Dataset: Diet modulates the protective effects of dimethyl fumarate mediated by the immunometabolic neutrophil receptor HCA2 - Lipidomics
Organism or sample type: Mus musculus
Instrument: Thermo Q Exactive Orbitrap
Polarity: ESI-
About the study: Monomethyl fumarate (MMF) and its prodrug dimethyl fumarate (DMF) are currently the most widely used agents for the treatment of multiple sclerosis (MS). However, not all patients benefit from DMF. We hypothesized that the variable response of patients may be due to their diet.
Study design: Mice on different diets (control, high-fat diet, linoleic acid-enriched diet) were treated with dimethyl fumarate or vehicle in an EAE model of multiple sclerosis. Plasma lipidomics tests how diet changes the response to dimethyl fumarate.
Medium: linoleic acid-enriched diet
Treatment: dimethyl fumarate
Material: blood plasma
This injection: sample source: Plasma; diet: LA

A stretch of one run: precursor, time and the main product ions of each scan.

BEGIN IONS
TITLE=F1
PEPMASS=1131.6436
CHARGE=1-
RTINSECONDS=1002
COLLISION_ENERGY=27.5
91.9726 7
91.9788 6
112.9872 100
128.9569 2
180.9743 14
196.9299 3
248.9608 15
357.4031 3
460.8855 2
END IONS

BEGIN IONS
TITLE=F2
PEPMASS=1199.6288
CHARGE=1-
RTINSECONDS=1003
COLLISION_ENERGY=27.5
91.9726 16
91.9788 7
112.9871 100
180.9740 21
248.9609 25
292.7268 4
530.0933 4
593.7446 5
END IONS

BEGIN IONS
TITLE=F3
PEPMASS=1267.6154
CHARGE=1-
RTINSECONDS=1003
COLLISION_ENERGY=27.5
91.9720 14
91.9774 17
112.9872 100
180.9746 23
248.9608 38
334.1913 7
607.5748 7
609.3961 7
1075.9929 8
END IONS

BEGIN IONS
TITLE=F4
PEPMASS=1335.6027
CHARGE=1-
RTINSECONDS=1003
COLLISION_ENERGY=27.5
112.9871 100
117.1455 12
135.1588 12
180.9747 21
248.9596 51
248.9835 13
443.4705 15
585.1072 14
621.3627 17
1082.0446 15
END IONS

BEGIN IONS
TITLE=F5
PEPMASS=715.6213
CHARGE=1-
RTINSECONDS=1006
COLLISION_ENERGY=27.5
61.9885 58
91.9767 100
196.9794 29
410.3137 34
END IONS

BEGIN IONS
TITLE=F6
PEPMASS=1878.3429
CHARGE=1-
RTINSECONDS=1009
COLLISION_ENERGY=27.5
134.5285 16
140.4483 17
180.9750 27
248.9605 44
327.0131 26
603.6489 32
612.9205 31
799.6720 100
800.6799 77
END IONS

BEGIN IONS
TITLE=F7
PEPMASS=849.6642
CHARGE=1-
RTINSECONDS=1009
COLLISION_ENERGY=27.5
78.9596 8
91.9724 18
91.9783 14
168.0447 33
320.1580 7
799.6702 100
END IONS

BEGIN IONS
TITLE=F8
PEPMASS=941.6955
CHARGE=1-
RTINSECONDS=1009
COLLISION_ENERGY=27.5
91.9742 60
125.9118 12
127.0026 100
180.8201 15
205.2414 15
228.9696 13
404.0211 12
530.4981 14
708.1401 13
799.6696 25
END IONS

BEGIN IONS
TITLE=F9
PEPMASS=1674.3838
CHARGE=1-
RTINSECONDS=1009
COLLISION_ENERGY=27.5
168.0435 9
351.6624 4
799.6716 100
799.8187 7
800.6746 73
804.9301 4
886.8555 4
1138.4254 5
1150.6292 5
1443.7666 4
END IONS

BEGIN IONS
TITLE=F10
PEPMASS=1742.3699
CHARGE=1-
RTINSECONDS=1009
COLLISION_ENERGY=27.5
129.9191 6
146.9409 8
151.5511 7
181.6363 8
197.8563 9
202.1954 9
219.3897 7
454.2967 11
799.6718 100
1369.4481 15
END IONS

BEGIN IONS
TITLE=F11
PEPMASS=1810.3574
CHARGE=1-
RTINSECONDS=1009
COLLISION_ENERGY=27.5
169.3033 8
180.9731 14
243.1227 10
252.4995 10
529.8252 13
765.6124 14
799.6685 100
800.6778 47
1232.1852 18
1426.1567 19
END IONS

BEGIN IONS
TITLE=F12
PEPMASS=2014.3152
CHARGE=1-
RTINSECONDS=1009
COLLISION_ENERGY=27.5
147.0917 32
180.9745 69
184.7515 35
190.0964 34
248.9601 100
316.9474 46
405.0003 40
485.8834 47
620.0497 45
799.6734 98
END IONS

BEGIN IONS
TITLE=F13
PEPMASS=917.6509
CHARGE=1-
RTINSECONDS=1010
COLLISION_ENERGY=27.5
91.9767 60
102.9580 100
138.1246 16
257.2355 19
401.0316 17
424.4228 18
588.4505 16
799.6637 38
END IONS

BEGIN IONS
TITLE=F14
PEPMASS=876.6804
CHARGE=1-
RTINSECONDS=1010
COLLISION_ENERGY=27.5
61.9884 100
91.9757 37
128.0757 10
180.8562 11
277.8044 10
337.0135 10
501.2609 11
590.5406 10
619.8572 10
799.6664 15
END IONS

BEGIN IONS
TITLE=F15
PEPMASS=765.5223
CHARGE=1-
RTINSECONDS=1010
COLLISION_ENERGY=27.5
82.9753 22
91.9746 100
98.9235 23
99.9063 26
243.7505 26
END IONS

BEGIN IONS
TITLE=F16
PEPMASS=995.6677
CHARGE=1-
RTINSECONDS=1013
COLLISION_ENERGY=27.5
91.9742 5
112.9870 100
168.0450 3
180.9746 4
799.6699 19
END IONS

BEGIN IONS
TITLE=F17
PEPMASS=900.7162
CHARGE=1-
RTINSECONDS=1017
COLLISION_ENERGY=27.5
89.0251 100
91.9735 10
91.9793 5
144.0261 2
238.0168 2
461.2789 2
611.3879 3
648.6218 3
736.8430 3
END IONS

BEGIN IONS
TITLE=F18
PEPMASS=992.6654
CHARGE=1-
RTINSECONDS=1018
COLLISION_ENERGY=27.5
91.9724 25
91.9783 18
112.9870 100
157.1963 8
244.7804 10
262.8465 8
751.9287 9
END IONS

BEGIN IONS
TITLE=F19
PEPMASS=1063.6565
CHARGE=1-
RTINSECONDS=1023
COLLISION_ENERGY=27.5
91.9776 13
112.9872 100
180.9742 6
330.8822 6
396.7880 6
987.3179 7
END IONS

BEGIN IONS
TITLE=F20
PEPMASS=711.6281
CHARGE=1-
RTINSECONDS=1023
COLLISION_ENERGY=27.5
61.9882 100
91.9729 25
108.0888 13
160.8596 13
244.2200 14
END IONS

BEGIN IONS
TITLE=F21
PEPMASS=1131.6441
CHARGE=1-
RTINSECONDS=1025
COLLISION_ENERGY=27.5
78.0510 7
82.9659 7
91.9715 18
91.9776 38
112.9869 100
126.9515 8
180.9743 19
248.9265 9
248.9619 11
971.0303 11
END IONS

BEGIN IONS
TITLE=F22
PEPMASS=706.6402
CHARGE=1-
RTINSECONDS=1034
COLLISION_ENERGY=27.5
58.9129 45
91.9774 100
115.9177 50
136.1094 49
170.0652 62
198.0328 59
199.9513 49
303.0786 68
328.2151 64
END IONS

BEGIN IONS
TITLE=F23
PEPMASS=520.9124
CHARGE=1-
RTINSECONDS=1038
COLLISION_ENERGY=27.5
91.9719 46
91.9779 100
517.6274 38
END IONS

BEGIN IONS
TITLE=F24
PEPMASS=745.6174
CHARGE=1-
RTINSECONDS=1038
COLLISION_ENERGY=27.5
82.8501 5
91.9757 1
745.6148 100
END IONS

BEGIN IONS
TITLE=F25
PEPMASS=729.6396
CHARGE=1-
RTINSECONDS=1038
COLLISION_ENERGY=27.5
61.9883 100
91.9779 15
109.1045 4
124.1080 5
135.0543 4
141.0276 4
145.0197 4
347.7295 5
391.4055 4
690.3770 5
END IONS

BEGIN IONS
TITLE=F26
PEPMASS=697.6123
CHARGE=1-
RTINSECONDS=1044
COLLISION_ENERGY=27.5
61.9883 100
90.0700 7
91.9720 14
91.9775 17
96.8867 7
133.9591 7
END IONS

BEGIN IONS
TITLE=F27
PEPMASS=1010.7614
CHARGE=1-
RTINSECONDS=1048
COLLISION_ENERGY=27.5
71.0755 21
91.9729 98
91.9790 53
112.9872 100
283.2427 48
327.2329 85
582.3879 35
933.9393 31
975.4226 30
END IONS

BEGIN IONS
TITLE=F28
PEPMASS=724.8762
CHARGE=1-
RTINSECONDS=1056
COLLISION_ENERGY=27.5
83.0183 32
91.9753 100
112.9870 67
188.2411 53
628.6764 48
END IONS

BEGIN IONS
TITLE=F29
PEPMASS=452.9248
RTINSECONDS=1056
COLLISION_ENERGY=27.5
91.9759 37
112.9873 100
148.0039 13
221.1051 13
248.9601 15
390.1404 12
396.4036 15
END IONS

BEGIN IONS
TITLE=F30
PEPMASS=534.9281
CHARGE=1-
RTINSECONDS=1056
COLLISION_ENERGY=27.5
54.6821 41
60.6261 39
70.4339 45
82.2568 44
91.9725 100
91.9783 92
152.5491 51
155.3649 55
END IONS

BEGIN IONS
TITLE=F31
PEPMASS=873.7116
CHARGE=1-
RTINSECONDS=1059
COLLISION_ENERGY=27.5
78.9598 10
91.9724 8
91.9783 8
168.0443 39
238.1184 4
381.6617 4
813.6859 100
END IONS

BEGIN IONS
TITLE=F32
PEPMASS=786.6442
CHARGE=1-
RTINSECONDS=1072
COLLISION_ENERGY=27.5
55.9652 7
91.9740 32
176.8837 9
281.2487 100
309.2798 15
337.3120 29
426.1301 9
721.6273 9
END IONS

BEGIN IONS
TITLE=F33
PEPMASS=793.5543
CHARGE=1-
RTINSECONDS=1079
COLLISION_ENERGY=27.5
58.6257 24
64.4240 28
91.9745 100
100.3296 28
214.7945 33
230.6489 30
256.5947 32
319.4881 35
END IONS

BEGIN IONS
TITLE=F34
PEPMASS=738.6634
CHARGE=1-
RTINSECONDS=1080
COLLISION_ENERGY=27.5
65.9819 9
68.9333 9
89.0251 100
91.9734 34
END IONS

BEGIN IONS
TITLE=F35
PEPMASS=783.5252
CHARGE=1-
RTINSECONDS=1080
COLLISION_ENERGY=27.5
78.9434 23
91.9762 100
93.1051 26
258.9774 29
314.3223 29
503.7162 28
545.0943 25
585.8192 25
END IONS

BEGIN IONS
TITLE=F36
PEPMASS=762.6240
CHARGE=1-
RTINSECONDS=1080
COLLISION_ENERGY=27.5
91.9725 97
91.9783 100
112.9879 53
190.1338 47
197.0999 46
284.0015 48
379.8573 55
551.2085 55
706.9436 54
729.9758 51
END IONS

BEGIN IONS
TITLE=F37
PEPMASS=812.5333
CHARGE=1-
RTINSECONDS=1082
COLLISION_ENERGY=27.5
91.9770 100
118.9064 31
173.0689 27
263.1620 27
395.0352 34
494.9048 29
537.5247 39
588.2461 36
601.0661 36
715.5376 33
END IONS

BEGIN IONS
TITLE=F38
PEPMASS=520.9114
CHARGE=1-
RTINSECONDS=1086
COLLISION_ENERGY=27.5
51.9811 40
83.0059 45
91.9758 100
104.9973 41
112.9878 76
115.1108 42
177.0252 38
186.0117 36
191.9718 37
241.2822 36
END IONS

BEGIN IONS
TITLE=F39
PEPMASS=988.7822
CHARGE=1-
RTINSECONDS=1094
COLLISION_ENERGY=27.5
91.9736 22
218.8304 5
305.2465 6
331.2647 100
531.9728 7
547.4376 6
674.5110 7
696.0883 5
967.6398 6
988.7736 13
END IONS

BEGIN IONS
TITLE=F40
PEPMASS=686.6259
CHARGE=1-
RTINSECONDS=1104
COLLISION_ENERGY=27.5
62.9775 23
71.0635 24
91.9747 100
138.9992 24
212.2180 23
END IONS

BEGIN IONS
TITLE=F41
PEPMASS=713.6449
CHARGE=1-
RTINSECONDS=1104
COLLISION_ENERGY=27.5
50.9305 18
61.9882 100
91.9741 93
371.4345 23
371.9950 29
429.4530 28
445.3467 23
602.0599 22
END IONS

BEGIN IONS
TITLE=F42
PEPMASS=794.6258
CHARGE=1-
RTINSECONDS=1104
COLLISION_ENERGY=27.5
70.0732 4
91.9780 10
170.9733 5
219.0667 17
287.1287 5
688.1117 4
764.5732 20
779.6009 100
781.3781 4
794.6216 16
END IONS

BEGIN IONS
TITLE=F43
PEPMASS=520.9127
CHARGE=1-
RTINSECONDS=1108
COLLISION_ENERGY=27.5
55.5236 23
73.3172 23
91.9750 100
112.9872 42
131.9478 30
142.2370 27
330.5148 33
END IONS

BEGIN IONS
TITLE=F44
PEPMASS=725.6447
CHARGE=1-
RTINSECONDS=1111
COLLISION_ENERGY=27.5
61.9883 100
91.9765 51
131.0599 18
398.3483 17
429.8169 17
END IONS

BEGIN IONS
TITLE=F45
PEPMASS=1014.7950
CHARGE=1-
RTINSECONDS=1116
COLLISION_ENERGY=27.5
91.9753 42
112.9870 11
198.1141 11
245.1604 15
303.2331 100
329.2496 13
363.2560 12
456.9534 14
510.4108 13
814.9542 13
END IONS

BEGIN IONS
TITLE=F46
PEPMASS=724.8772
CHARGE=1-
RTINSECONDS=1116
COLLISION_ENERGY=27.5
82.9336 31
91.9734 100
104.9590 31
112.9870 50
124.9872 31
END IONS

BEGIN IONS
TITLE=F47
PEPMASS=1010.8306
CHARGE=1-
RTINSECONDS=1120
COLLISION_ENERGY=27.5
91.9757 28
113.0257 15
248.9585 18
255.2332 36
283.2646 100
END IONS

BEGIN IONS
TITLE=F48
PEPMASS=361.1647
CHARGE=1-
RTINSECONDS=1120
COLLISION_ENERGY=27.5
71.0143 7
91.9727 4
91.9778 6
220.1482 8
221.1553 59
221.1760 4
236.1057 100
293.1758 28
353.0648 3
361.1645 5
END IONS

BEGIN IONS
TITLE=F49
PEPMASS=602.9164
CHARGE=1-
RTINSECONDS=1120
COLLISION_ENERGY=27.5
75.0207 48
91.9741 100
163.0769 54
188.9529 74
278.8994 59
332.7054 63
386.4225 59
400.2888 58
595.7222 66
END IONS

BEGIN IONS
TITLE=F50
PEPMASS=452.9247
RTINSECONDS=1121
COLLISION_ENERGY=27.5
91.9746 44
108.0751 14
112.9869 100
144.9185 15
177.1995 14
180.9744 14
348.2672 19
355.1384 18
384.7160 17
END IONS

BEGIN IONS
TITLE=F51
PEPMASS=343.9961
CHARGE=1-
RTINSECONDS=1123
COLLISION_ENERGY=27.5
91.9722 26
91.9770 52
256.0147 36
257.7175 28
300.0053 100
343.9943 94
END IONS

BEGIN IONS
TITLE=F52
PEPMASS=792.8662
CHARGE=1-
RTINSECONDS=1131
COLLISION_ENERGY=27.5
60.9716 27
91.9738 100
112.9876 60
168.9938 28
180.9749 29
248.9612 63
255.2338 45
425.2662 27
526.5455 30
577.9373 32
END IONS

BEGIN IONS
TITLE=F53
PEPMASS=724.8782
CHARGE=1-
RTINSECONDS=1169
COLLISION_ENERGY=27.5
91.9731 75
91.9789 67
112.9870 100
180.9739 43
221.2676 34
244.0244 35
248.9608 84
421.7167 36
517.0515 36
533.1008 39
END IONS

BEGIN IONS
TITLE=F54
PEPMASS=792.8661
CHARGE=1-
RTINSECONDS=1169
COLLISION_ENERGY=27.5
91.9772 83
112.9869 100
180.9734 33
248.9610 92
316.9466 38
590.3464 34
END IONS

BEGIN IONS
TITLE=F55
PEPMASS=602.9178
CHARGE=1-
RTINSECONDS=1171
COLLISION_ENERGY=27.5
91.9767 100
103.1231 78
112.9872 78
131.8623 69
222.0713 71
342.1098 81
415.4481 94
518.7570 91
END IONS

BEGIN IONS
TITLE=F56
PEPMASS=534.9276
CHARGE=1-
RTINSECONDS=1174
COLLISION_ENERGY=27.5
53.0765 26
91.9733 100
91.9785 69
112.9871 48
120.9009 38
247.7874 36
274.3238 35
410.9625 39
END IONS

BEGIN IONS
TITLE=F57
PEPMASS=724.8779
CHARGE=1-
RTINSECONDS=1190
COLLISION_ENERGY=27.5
91.9741 100
112.9870 68
182.2281 31
380.3927 29
609.0308 32
END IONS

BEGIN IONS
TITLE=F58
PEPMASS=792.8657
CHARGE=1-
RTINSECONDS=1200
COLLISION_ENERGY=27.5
91.9721 65
91.9780 100
112.9874 72
248.9615 67
480.8415 46
504.3430 47
710.6302 38
END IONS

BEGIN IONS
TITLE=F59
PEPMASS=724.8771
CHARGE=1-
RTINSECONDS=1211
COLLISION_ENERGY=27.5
64.9934 26
89.1148 31
91.9779 100
112.9876 62
120.1321 35
180.9737 35
248.9608 49
613.1456 40
END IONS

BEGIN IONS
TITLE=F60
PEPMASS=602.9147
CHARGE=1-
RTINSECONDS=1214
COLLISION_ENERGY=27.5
53.4952 35
62.1985 26
91.9761 100
124.3518 30
137.2319 31
304.6210 38
382.5843 33
558.5540 34
END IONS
